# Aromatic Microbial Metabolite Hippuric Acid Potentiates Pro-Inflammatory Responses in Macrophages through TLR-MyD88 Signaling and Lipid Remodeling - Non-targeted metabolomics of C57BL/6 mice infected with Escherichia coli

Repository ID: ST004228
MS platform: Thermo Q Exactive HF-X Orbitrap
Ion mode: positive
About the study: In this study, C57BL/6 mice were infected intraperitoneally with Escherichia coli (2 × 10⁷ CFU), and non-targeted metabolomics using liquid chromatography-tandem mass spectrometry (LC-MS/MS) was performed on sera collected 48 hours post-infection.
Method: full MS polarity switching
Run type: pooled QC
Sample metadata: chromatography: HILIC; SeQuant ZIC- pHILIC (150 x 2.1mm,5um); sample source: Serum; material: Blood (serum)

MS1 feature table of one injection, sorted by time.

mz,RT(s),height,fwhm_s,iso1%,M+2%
242.9177,946,3.5e6,6,-,-
440.8638,946,1.3e6,7,-,-
638.8101,946,3.4e5,6,-,-
64.0161,947,5.5e6,5,-,-
462.8456,947,1.1e6,7,-,-
484.8277,947,4.8e5,6,-,-
546.8283,947,4.0e5,6,-,-
660.7920,947,3.2e5,6,-,-
122.0815,948,6.5e6,10,-,-
62.9820,948,1.9e6,5,-,-
175.1194,949,9.6e5,14,-,-
126.0552,949,3.7e5,14,-,-
220.9356,951,5.8e6,10,1,-
152.1285,951,3.1e6,15,-,-
234.0775,954,4.5e6,39,-,-
105.0426,955,4.7e6,6,-,-
212.9363,955,4.0e6,4,-,-
256.0594,955,3.1e5,27,-,-
261.1214,956,3.5e5,18,-,-
432.8642,956,3.3e5,20,-,-
127.0757,956,3.2e5,115,-,-
118.0865,958,4.2e6,18,-,-
234.9229,958,1.4e6,18,-,-
216.0670,958,4.1e5,36,-,-
122.0967,958,2.9e5,129,-,-
194.1156,960,4.4e5,20,-,-
166.9754,960,4.0e5,20,-,-
264.8994,961,5.0e6,27,-,-
326.8738,961,2.0e6,22,-,-
234.9110,961,8.1e5,16,-,-
274.9010,961,6.3e5,8,-,-
494.8647,961,5.2e5,22,-,-
106.0460,961,3.5e5,22,-,-
292.9086,961,3.1e5,20,-,-
128.9643,962,1.3e6,10,-,-
212.0332,962,1.1e6,20,-,-
128.9614,962,1.0e6,9,-,-
537.8746,962,7.5e5,11,-,-
410.8824,962,7.5e5,25,-,-
128.9475,962,6.3e5,18,-,-
261.9621,962,5.8e5,17,-,-
538.8289,962,3.8e5,16,-,-
102.9745,962,2.8e5,11,-,-
286.8813,963,3.5e6,24,-,-
157.0838,963,2.2e6,19,-,-
128.9415,963,2.0e6,6,-,-
128.9494,963,1.6e6,16,-,-
128.9620,963,1.0e6,15,-,-
738.8128,963,7.8e5,13,-,-
720.7762,963,7.7e5,11,-,-
274.9195,963,7.1e5,16,-,-
319.9040,963,7.1e5,16,-,-
497.8564,963,5.4e5,13,-,-
539.8475,963,5.3e5,10,-,-
403.8864,963,5.2e5,13,-,-
550.8386,963,5.0e5,13,-,-
571.8511,963,3.9e5,8,-,-
126.0552,963,3.8e5,12,-,-
239.1621,963,3.7e5,18,-,-
168.9531,963,3.0e5,13,-,-
656.8029,963,3.0e5,15,-,-
582.7923,963,2.9e5,12,-,-
488.8443,963,2.8e5,16,-,-
128.9561,964,6.3e6,19,-,-
129.9571,964,5.4e6,11,-,-
548.8660,964,4.2e6,13,7,-
632.8484,964,3.3e6,16,-,-
235.9215,964,2.6e6,17,-,-
716.8307,964,2.0e6,15,-,-
676.8121,964,1.4e6,13,-,-
674.8390,964,1.3e6,12,-,-
173.0789,964,1.3e6,22,-,-
147.9984,964,1.3e6,20,-,-
663.8484,964,1.3e6,15,16,-
342.8866,964,1.1e6,15,-,-
360.8786,964,1.0e6,13,-,-
698.7942,964,1.0e6,15,-,-
168.9430,964,1.0e6,11,-,-
612.8390,964,1.0e6,12,-,-
168.9506,964,1.0e6,18,-,-
601.8479,964,9.4e5,12,-,-
234.9251,964,8.7e5,16,-,-
275.9399,964,7.5e5,17,-,-
217.1050,964,6.6e5,22,-,-
398.8856,964,5.6e5,15,-,-
553.8147,964,4.5e5,16,-,-
169.9804,964,4.4e5,19,-,-
340.8947,964,4.2e5,11,-,-
603.8204,964,4.1e5,10,-,-
572.8066,964,4.1e5,9,-,-
168.9284,964,3.9e5,15,-,-
707.8125,964,3.7e5,17,-,-
186.9444,964,3.6e5,19,-,-
560.8107,964,3.6e5,20,-,-
684.8117,964,3.4e5,10,-,-
454.8461,964,3.3e5,18,-,-
687.8027,964,3.2e5,13,-,-
742.7577,964,3.2e5,10,-,-
622.3593,964,3.2e5,13,-,-
234.8889,964,3.0e5,16,-,-
168.9391,964,2.7e5,18,-,-
130.9580,965,4.0e6,11,-,-
694.8488,965,1.3e6,16,-,-
643.8391,965,1.2e6,10,-,-
413.8738,965,9.1e5,12,-,-
274.9020,965,6.5e5,16,-,-
506.8749,965,6.4e5,13,-,-
665.8215,965,5.0e5,13,-,-
623.8300,965,4.8e5,16,-,-
382.9051,965,3.6e5,16,-,-
252.9287,966,6.2e6,17,-,-
392.8456,966,1.5e6,21,-,-
705.8399,966,9.7e5,13,-,-
466.8560,966,6.9e5,12,-,-
559.8567,966,6.7e5,16,-,-
239.0893,966,5.8e5,24,-,-
675.3404,966,4.7e5,9,-,-
335.1257,966,4.2e5,17,-,-
747.8308,966,4.1e5,15,-,-
633.3499,966,3.8e5,13,111,-
245.0788,966,3.4e5,15,-,-
625.7897,966,3.2e5,11,-,-
190.9543,966,3.2e5,19,-,-
554.8158,966,3.2e5,13,-,-
495.8837,966,3.1e5,12,-,-
424.8648,967,7.0e6,15,7,4
402.8829,967,6.5e6,15,-,-
486.8653,967,4.6e6,15,8,-
464.8835,967,4.3e6,15,6,-
530.8294,967,2.6e6,15,8,-
610.8665,967,2.3e6,15,9,-
358.8931,967,2.0e6,15,-,-
314.9031,967,1.8e6,16,-,-
435.8559,967,1.7e6,11,-,-
621.8573,967,1.6e6,11,-,-
236.9223,967,1.6e6,17,-,-
393.8646,967,1.5e6,13,-,-
579.8660,967,1.3e6,10,-,-
58.7286,967,1.1e6,18,-,-
581.8387,967,9.9e5,11,-,-
58.7291,967,9.9e5,17,-,-
413.8607,967,9.5e5,13,-,-
685.8303,967,9.2e5,11,-,-
68.7265,967,9.1e5,17,-,-
727.8218,967,8.4e5,8,-,-
519.8381,967,7.6e5,11,-,-
68.7271,967,7.4e5,17,-,-
541.8201,967,6.6e5,13,-,-
634.8207,967,6.2e5,10,-,-
696.8210,967,5.2e5,12,-,-
698.7681,967,5.1e5,15,-,-
370.8637,967,4.9e5,24,-,-
455.8650,967,4.6e5,10,-,-
561.8293,967,4.5e5,16,-,-
444.8741,967,4.3e5,9,-,-
605.7934,967,4.3e5,13,-,-
578.8471,967,3.8e5,20,-,-
572.8206,967,3.3e5,12,-,-
95.2173,967,3.2e5,15,-,-
568.8748,967,3.1e5,10,-,-
664.3506,967,3.1e5,11,-,-
282.9099,967,3.0e5,25,-,-
95.2182,967,2.7e5,17,-,-
442.9015,969,3.6e6,17,8,-
570.8479,969,3.0e6,13,-,-
508.8475,969,2.9e6,15,11,-
592.8040,969,2.6e6,16,12,-
654.8304,969,2.2e6,13,11,-
592.8298,969,2.1e6,13,-,-
658.7758,969,2.0e6,13,-,-
636.7939,969,2.0e6,13,-,-
590.8570,969,1.9e6,11,-,-
466.8431,969,1.3e6,12,-,-
499.8290,969,8.5e5,13,-,-
528.8567,969,7.2e5,12,-,-
381.9043,969,5.2e5,17,-,-
85.2192,969,5.0e5,17,-,-
320.9048,969,4.7e5,11,-,-
475.8745,969,4.4e5,13,-,-
420.8675,969,4.4e5,16,-,-
301.1413,969,4.4e5,12,-,-
85.2201,969,4.4e5,16,-,-
477.8472,969,4.0e5,11,-,-
718.8032,969,3.6e5,7,-,-
64.0170,969,3.5e5,8,-,-
261.1313,969,3.0e5,18,-,-
184.9203,970,2.6e6,4,-,-
614.8119,970,1.7e6,13,-,-
128.9660,970,1.4e6,11,-,-
432.8383,970,8.4e5,22,-,-
104.0085,970,8.0e5,19,-,-
348.8818,970,7.5e5,20,-,-
230.9468,970,6.6e5,13,-,-
354.8957,970,6.4e5,18,-,-
517.8656,970,5.8e5,12,-,-
128.5291,970,5.0e5,12,-,-
129.3805,970,4.5e5,16,-,-
235.0808,970,4.0e5,37,-,-
276.9409,970,3.9e5,19,-,-
168.9643,970,3.4e5,18,-,-
